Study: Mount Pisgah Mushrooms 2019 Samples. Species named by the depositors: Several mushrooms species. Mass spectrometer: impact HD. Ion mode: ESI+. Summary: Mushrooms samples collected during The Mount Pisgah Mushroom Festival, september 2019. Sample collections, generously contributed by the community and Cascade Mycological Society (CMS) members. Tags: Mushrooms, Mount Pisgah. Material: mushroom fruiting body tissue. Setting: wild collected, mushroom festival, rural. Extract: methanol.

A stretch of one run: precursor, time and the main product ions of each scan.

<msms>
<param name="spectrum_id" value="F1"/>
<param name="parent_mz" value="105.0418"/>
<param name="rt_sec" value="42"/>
<m_z>77.007 78.011 79.023 80.026 89.010 95.019 102.018 103.025 105.042</m_z>
<abundance>1.00 0.14 0.20 0.04 0.05 0.44 0.10 0.40 0.17</abundance>
</msms>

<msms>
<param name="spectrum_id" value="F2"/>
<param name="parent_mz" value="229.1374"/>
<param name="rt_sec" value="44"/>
<m_z>69.037 70.033 71.036 84.049 84.998 86.066 89.012 95.031 99.991 109.047 111.027 116.044 121.051 123.028 127.007 128.009 134.031 138.033 141.041 144.079 151.064 173.059 181.113 182.079 211.089 211.126 227.093</m_z>
<abundance>0.10 1.00 0.05 0.04 0.52 0.51 0.05 0.09 0.04 0.05 0.06 0.56 0.06 0.15 0.39 0.05 0.04 0.05 0.08 0.08 0.05 0.08 0.20 0.05 0.04 0.18 0.10</abundance>
</msms>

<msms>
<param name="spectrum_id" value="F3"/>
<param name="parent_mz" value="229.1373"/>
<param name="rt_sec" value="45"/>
<m_z>69.035 70.032 71.035 84.998 86.065 95.031 99.992 111.028 114.985 116.043 121.046 122.046 123.027 124.990 125.043 125.999 127.006 128.008 140.045 141.040 143.001 149.083 152.043 153.114 157.041 158.070 163.066 170.054 173.057 181.115 193.077 195.068 209.083 211.124 227.094 229.139</m_z>
<abundance>0.06 1.00 0.09 0.62 0.56 0.05 0.10 0.14 0.05 0.81 0.12 0.07 0.09 0.08 0.06 0.09 0.51 0.06 0.06 0.06 0.07 0.06 0.05 0.05 0.08 0.06 0.07 0.08 0.10 0.13 0.05 0.06 0.05 0.23 0.09 0.18</abundance>
</msms>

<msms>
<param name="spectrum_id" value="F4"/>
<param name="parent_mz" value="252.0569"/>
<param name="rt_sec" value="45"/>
<m_z>103.026 105.042 119.008 120.055 121.025 135.042 136.036 148.038 160.039 162.055 188.036 192.032 206.048 232.135 234.045 236.113 252.056</m_z>
<abundance>0.07 0.97 0.04 0.12 0.09 0.11 0.43 0.15 0.08 1.00 0.35 0.36 0.05 0.05 0.05 0.12 0.10</abundance>
</msms>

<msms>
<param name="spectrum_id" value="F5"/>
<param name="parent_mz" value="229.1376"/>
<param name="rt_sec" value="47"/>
<m_z>69.035 70.033 72.047 84.049 84.997 86.066 95.032 99.992 105.040 110.075 111.029 116.043 117.048 121.047 122.045 123.030 125.999 127.006 128.008 137.045 141.041 149.051 152.106 163.062 167.057 170.050 173.055 181.113 196.097 211.127 227.099 229.138</m_z>
<abundance>0.04 1.00 0.15 0.07 0.22 0.91 0.12 0.09 0.09 0.05 0.08 0.80 0.07 0.08 0.06 0.10 0.05 0.53 0.04 0.06 0.06 0.06 0.06 0.06 0.06 0.08 0.05 0.15 0.05 0.13 0.05 0.16</abundance>
</msms>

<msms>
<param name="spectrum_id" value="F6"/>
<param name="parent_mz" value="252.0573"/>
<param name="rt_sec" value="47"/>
<m_z>103.026 105.042 120.053 121.025 135.041 136.036 148.038 160.039 162.055 176.085 188.036 192.032 193.024 232.138 236.110 252.057</m_z>
<abundance>0.07 1.00 0.19 0.05 0.09 0.14 0.10 0.06 0.55 0.07 0.19 0.14 0.04 0.06 0.17 0.06</abundance>
</msms>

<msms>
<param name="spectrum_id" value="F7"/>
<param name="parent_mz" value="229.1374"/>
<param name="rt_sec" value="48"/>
<m_z>68.017 69.037 70.032 72.048 84.997 86.066 95.027 110.043 111.028 116.044 127.006 128.008 166.027 170.054 181.113 229.136</m_z>
<abundance>0.06 0.09 0.64 0.12 0.22 0.66 0.04 0.05 0.08 1.00 0.38 0.04 0.05 0.04 0.12 0.08</abundance>
</msms>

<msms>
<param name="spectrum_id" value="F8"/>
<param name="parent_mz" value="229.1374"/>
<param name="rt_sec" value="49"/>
<m_z>69.037 70.032 72.049 86.066 116.044 117.046 127.007 229.136</m_z>
<abundance>0.05 0.62 0.06 0.60 1.00 0.05 0.15 0.12</abundance>
</msms>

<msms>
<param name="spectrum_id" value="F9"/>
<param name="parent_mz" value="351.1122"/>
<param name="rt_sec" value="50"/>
<m_z>68.018 84.014 84.051 96.015 98.030 102.026 104.024 110.043 114.028 115.030 122.035 127.005 128.045 129.077 130.024 130.990 133.007 136.049 142.025 150.034 156.043 162.033 168.044 170.023 170.042 185.077 186.086 202.052 216.050 262.059</m_z>
<abundance>0.05 0.07 0.08 0.16 0.12 0.06 0.30 0.09 0.69 0.05 0.05 0.05 0.31 0.08 0.05 0.05 0.40 0.05 1.00 0.19 0.40 0.05 0.38 0.06 0.09 0.08 0.05 0.05 0.24 0.14</abundance>
</msms>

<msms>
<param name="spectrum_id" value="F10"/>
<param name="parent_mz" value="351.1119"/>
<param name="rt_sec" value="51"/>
<m_z>68.016 70.031 84.014 84.050 86.067 96.014 98.031 102.026 104.025 105.042 110.044 112.061 114.027 115.060 116.044 120.052 122.033 127.007 128.045 129.077 130.023 133.006 136.051 142.025 148.052 150.036 156.043 160.053 168.042 170.025 185.077 186.082 208.078 211.125 216.050 262.058</m_z>
<abundance>0.09 0.09 0.22 0.28 0.07 0.20 0.09 0.13 0.33 0.17 0.37 0.08 0.71 0.07 0.13 0.10 0.11 0.08 0.42 0.20 0.11 0.48 0.15 1.00 0.09 0.21 0.44 0.08 0.31 0.12 0.22 0.11 0.09 0.07 0.27 0.09</abundance>
</msms>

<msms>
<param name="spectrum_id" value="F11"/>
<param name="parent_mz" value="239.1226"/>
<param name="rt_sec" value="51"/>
<m_z>84.051 105.041 120.054 147.068 148.075 161.084 162.071 162.091 163.097 165.082 179.096 180.080 189.083 190.065 207.094 208.096</m_z>
<abundance>0.05 0.13 0.43 0.24 0.12 0.38 0.07 0.19 0.04 0.04 0.07 0.14 0.16 0.18 1.00 0.13</abundance>
</msms>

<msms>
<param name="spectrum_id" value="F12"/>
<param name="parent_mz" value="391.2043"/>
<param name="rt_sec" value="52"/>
<m_z>70.033 105.042 110.044 127.007 129.077 130.025 159.069 160.073 164.085 169.112 181.077 185.077 186.086 187.088 188.083 197.109 203.083 209.076 210.097 212.109 230.079 230.121 239.133 248.098 263.125 269.078 307.153 309.168 336.190 353.221 355.177 357.194 359.193 373.189 375.147 391.200</m_z>
<abundance>0.12 0.07 0.08 0.26 0.18 0.09 0.25 0.10 0.06 0.09 0.23 0.24 1.00 0.53 0.18 0.08 0.08 0.11 0.07 0.07 0.10 0.28 0.07 0.08 0.26 0.08 0.21 0.21 0.07 0.07 0.19 0.08 0.06 0.09 0.06 0.07</abundance>
</msms>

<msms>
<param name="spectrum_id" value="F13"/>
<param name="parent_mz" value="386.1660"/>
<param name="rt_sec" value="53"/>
<m_z>95.031 124.991 125.999 127.006 128.009 129.076 145.019 159.069 185.078 186.085 237.088 252.057 265.085 268.076 281.172 282.175 283.097 284.101 285.096 299.095 340.248 342.174 343.177</m_z>
<abundance>0.17 0.06 0.22 0.71 0.05 0.05 0.23 0.13 0.43 0.41 0.04 0.07 0.09 0.05 0.32 0.04 1.00 0.16 0.05 0.06 0.09 0.73 0.12</abundance>
</msms>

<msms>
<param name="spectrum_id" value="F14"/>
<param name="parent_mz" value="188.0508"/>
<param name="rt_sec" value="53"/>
<m_z>91.025 115.027 117.032 118.039 119.041 139.021 142.041 143.048 144.056 146.036 152.030 170.040</m_z>
<abundance>0.18 0.35 0.16 1.00 0.05 0.09 0.28 0.67 0.30 0.33 0.05 0.22</abundance>
</msms>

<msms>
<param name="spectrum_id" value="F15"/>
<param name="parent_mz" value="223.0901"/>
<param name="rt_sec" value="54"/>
<m_z>84.050 95.031 103.026 105.042 107.031 108.040 109.043 109.073 110.041 116.022 120.054 121.058 123.066 125.998 127.007 135.065 136.052 137.083 139.026 144.020 144.056 148.027 149.049 149.085 150.092 151.100 159.061 161.037 162.033 166.065 169.042 185.062 186.069 187.071 221.041</m_z>
<abundance>0.12 0.05 0.08 0.19 0.11 0.30 0.05 0.05 0.07 0.04 1.00 0.10 0.08 0.08 0.06 0.04 0.07 0.04 0.05 0.06 0.06 0.04 0.05 0.08 0.10 0.05 0.12 0.05 0.09 0.05 0.04 0.37 0.26 0.04 0.05</abundance>
</msms>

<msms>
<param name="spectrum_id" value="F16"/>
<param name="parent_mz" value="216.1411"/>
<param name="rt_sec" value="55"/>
<m_z>82.034 83.018 84.014 84.049 86.030 96.052 110.032 111.017 112.048 124.050 127.036 128.045 129.029 129.047 142.062 152.119 156.115 198.130 199.133 216.141</m_z>
<abundance>0.11 0.08 0.04 0.04 0.07 0.14 0.38 0.14 0.05 0.16 0.07 1.00 0.07 0.04 0.17 0.06 0.05 0.49 0.04 0.55</abundance>
</msms>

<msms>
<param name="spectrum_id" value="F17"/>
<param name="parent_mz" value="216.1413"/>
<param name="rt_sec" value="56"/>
<m_z>82.034 83.019 84.014 86.030 96.051 100.047 110.032 110.069 111.017 112.049 124.049 127.038 128.045 129.029 129.048 138.066 142.062 152.121 156.115 198.129 199.132 216.141</m_z>
<abundance>0.22 0.15 0.06 0.10 0.29 0.08 0.48 0.06 0.13 0.07 0.20 0.05 1.00 0.09 0.06 0.05 0.25 0.06 0.05 0.47 0.06 0.42</abundance>
</msms>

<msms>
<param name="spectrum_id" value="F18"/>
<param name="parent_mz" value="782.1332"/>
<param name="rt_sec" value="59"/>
<m_z>144.057 145.059 161.085 622.028</m_z>
<abundance>1.00 0.10 0.18 0.18</abundance>
</msms>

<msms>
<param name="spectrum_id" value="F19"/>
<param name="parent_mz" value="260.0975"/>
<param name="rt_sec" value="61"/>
<m_z>84.013 86.066 97.000 102.027 108.053 112.013 114.028 124.974 132.076 142.025 144.057 145.061 150.068 168.080 169.082 184.053 186.092 196.075 198.095 214.089</m_z>
<abundance>0.30 0.21 0.06 0.05 0.04 0.04 0.06 0.05 0.05 0.08 0.78 0.07 0.19 1.00 0.06 0.04 0.13 0.04 0.06 0.22</abundance>
</msms>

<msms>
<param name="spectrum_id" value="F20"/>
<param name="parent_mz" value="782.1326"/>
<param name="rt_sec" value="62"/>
<m_z>144.057 145.060 161.084 622.027</m_z>
<abundance>1.00 0.11 0.16 0.18</abundance>
</msms>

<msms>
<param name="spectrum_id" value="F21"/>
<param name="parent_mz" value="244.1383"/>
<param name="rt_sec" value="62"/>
<m_z>83.019 84.998 101.032 144.057 145.060 185.060</m_z>
<abundance>0.12 1.00 0.07 0.90 0.07 0.15</abundance>
</msms>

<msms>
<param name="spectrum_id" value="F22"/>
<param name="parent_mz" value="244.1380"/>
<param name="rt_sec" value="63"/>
<m_z>83.018 84.998 101.030 144.056 185.060</m_z>
<abundance>0.21 1.00 0.06 0.65 0.13</abundance>
</msms>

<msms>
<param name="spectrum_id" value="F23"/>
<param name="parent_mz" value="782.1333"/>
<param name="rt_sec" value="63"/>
<m_z>144.056 145.060 161.084 622.028</m_z>
<abundance>1.00 0.11 0.18 0.16</abundance>
</msms>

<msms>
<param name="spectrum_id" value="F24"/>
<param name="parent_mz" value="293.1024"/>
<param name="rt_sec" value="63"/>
<m_z>84.014 86.995 88.009 104.024 105.007 105.041 116.044 119.022 122.035 123.017 130.026 136.051 137.054 143.049 144.057 145.060 147.023 149.021 154.026 164.051 165.032 168.042 168.079 170.043 182.061 216.052 276.075</m_z>
<abundance>0.55 0.07 0.04 0.46 0.05 0.09 0.14 0.08 0.10 0.09 0.08 0.37 0.05 0.04 1.00 0.11 0.73 0.05 0.04 0.31 0.13 0.13 0.08 0.05 0.26 0.14 0.06</abundance>
</msms>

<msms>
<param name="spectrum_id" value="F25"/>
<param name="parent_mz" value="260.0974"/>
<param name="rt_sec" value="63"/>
<m_z>70.034 84.013 84.050 86.067 105.041 124.974 130.024 144.057 145.059 150.071 168.080 169.080 186.092 198.094 214.089</m_z>
<abundance>0.04 0.11 0.04 0.09 0.10 0.04 0.04 1.00 0.09 0.06 0.59 0.05 0.18 0.08 0.14</abundance>
</msms>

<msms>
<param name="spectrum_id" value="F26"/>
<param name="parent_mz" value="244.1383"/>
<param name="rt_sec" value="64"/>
<m_z>83.018 84.998 101.032 144.056 185.060</m_z>
<abundance>0.19 1.00 0.05 0.51 0.12</abundance>
</msms>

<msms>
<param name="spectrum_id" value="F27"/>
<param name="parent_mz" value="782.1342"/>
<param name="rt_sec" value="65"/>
<m_z>144.056 145.060 161.084 622.029</m_z>
<abundance>1.00 0.12 0.18 0.18</abundance>
</msms>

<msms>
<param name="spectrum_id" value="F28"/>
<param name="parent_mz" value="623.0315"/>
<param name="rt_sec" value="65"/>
<m_z>269.924 287.936 289.927 329.947 331.943 351.950 353.944 393.962 413.971 415.964 455.980 457.978 475.988 477.986 540.003 541.000 558.014 623.031</m_z>
<abundance>0.05 0.04 0.04 0.04 0.07 0.07 0.04 0.13 0.09 0.10 0.14 0.04 0.16 0.31 0.87 0.10 0.29 1.00</abundance>
</msms>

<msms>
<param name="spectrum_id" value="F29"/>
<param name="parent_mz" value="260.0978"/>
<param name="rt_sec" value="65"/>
<m_z>84.014 86.066 95.032 102.025 105.040 124.974 130.025 142.025 144.056 145.063 150.064 152.082 168.081 186.092 198.094 214.088</m_z>
<abundance>0.17 0.21 0.04 0.06 0.08 0.07 0.07 0.07 1.00 0.04 0.04 0.04 0.26 0.07 0.11 0.13</abundance>
</msms>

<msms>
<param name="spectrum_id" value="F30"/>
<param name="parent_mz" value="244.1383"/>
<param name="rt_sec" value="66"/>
<m_z>83.018 84.998 101.031 144.057 185.060</m_z>
<abundance>0.19 1.00 0.08 0.44 0.13</abundance>
</msms>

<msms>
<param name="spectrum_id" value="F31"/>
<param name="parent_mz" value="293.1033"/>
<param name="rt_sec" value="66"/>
<m_z>60.977 84.014 86.996 88.008 91.026 104.025 105.041 116.044 119.022 122.034 128.045 130.025 136.050 144.056 145.007 145.060 147.024 148.025 149.019 153.019 164.052 167.057 168.043 170.042 182.060 185.083 188.053 216.050 230.067 245.097 276.074</m_z>
<abundance>0.06 0.65 0.10 0.06 0.09 0.74 0.05 0.13 0.07 0.09 0.05 0.10 0.31 0.68 0.06 0.11 1.00 0.04 0.04 0.05 0.37 0.08 0.12 0.09 0.20 0.04 0.06 0.14 0.04 0.04 0.10</abundance>
</msms>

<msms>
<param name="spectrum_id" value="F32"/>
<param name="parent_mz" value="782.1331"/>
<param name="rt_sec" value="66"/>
<m_z>144.057 145.060 161.085 622.028</m_z>
<abundance>1.00 0.12 0.17 0.18</abundance>
</msms>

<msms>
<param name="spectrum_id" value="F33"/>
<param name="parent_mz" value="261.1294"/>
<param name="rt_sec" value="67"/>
<m_z>84.014 84.049 85.017 86.065 95.059 103.026 105.041 130.025 132.076 142.026 144.057 145.059 158.039 161.084 168.080 169.082 170.096 186.091 198.094 214.087</m_z>
<abundance>0.42 0.05 0.05 0.31 0.04 0.05 0.07 0.10 0.10 0.09 1.00 0.14 0.04 0.04 0.24 0.07 0.08 0.07 0.11 0.07</abundance>
</msms>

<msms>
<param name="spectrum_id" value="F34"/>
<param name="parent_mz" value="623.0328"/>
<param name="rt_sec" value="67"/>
<m_z>289.929 331.943 351.951 373.954 393.961 413.971 415.966 455.982 475.987 477.984 478.981 540.004 541.007 558.016 623.030</m_z>
<abundance>0.05 0.07 0.06 0.04 0.16 0.14 0.11 0.14 0.17 0.32 0.05 0.83 0.08 0.26 1.00</abundance>
</msms>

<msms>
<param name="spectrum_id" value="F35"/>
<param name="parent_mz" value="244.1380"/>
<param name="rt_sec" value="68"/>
<m_z>83.018 84.998 101.031 144.056 185.059</m_z>
<abundance>0.14 1.00 0.06 0.51 0.12</abundance>
</msms>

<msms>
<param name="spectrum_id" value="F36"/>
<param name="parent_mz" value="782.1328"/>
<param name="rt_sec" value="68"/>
<m_z>144.057 145.060 161.085 622.029</m_z>
<abundance>1.00 0.11 0.18 0.20</abundance>
</msms>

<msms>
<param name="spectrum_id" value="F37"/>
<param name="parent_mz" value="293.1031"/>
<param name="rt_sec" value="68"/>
<m_z>70.032 84.014 86.996 91.023 104.024 105.041 116.043 117.012 119.022 122.033 123.018 126.029 130.025 132.057 136.051 144.057 145.009 145.060 146.038 147.023 153.016 156.056 164.052 168.045 182.062 185.083 188.049 203.062 216.052 234.096 276.076</m_z>
<abundance>0.04 0.68 0.05 0.10 0.62 0.14 0.20 0.07 0.07 0.15 0.06 0.05 0.07 0.05 0.46 0.98 0.15 0.12 0.09 1.00 0.13 0.06 0.30 0.08 0.18 0.05 0.11 0.04 0.12 0.10 0.08</abundance>
</msms>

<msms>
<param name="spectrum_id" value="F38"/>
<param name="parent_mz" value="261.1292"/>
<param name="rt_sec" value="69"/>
<m_z>70.033 84.014 86.066 87.068 105.042 112.048 117.042 124.085 128.044 130.024 132.021 132.076 142.026 143.046 144.057 145.060 152.083 168.081 170.097 185.057 198.093 244.101 259.101</m_z>
<abundance>0.09 0.62 0.49 0.08 0.18 0.05 0.05 0.07 0.08 0.15 0.07 0.10 0.07 0.07 1.00 0.16 0.06 0.12 0.20 0.04 0.37 0.05 0.06</abundance>
</msms>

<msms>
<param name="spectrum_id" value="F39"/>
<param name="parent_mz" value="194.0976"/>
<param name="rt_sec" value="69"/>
<m_z>77.007 79.023 103.026 105.017 105.041 106.045</m_z>
<abundance>0.06 0.15 0.21 0.04 1.00 0.07</abundance>
</msms>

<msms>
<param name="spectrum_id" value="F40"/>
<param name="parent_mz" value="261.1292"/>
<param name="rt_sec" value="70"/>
<m_z>70.031 84.014 86.067 105.042 121.037 130.025 132.079 142.025 144.056 145.060 152.083 168.079 170.098 198.093 199.095 244.101</m_z>
<abundance>0.11 0.43 0.50 0.14 0.04 0.12 0.04 0.07 1.00 0.09 0.09 0.05 0.13 0.31 0.05 0.06</abundance>
</msms>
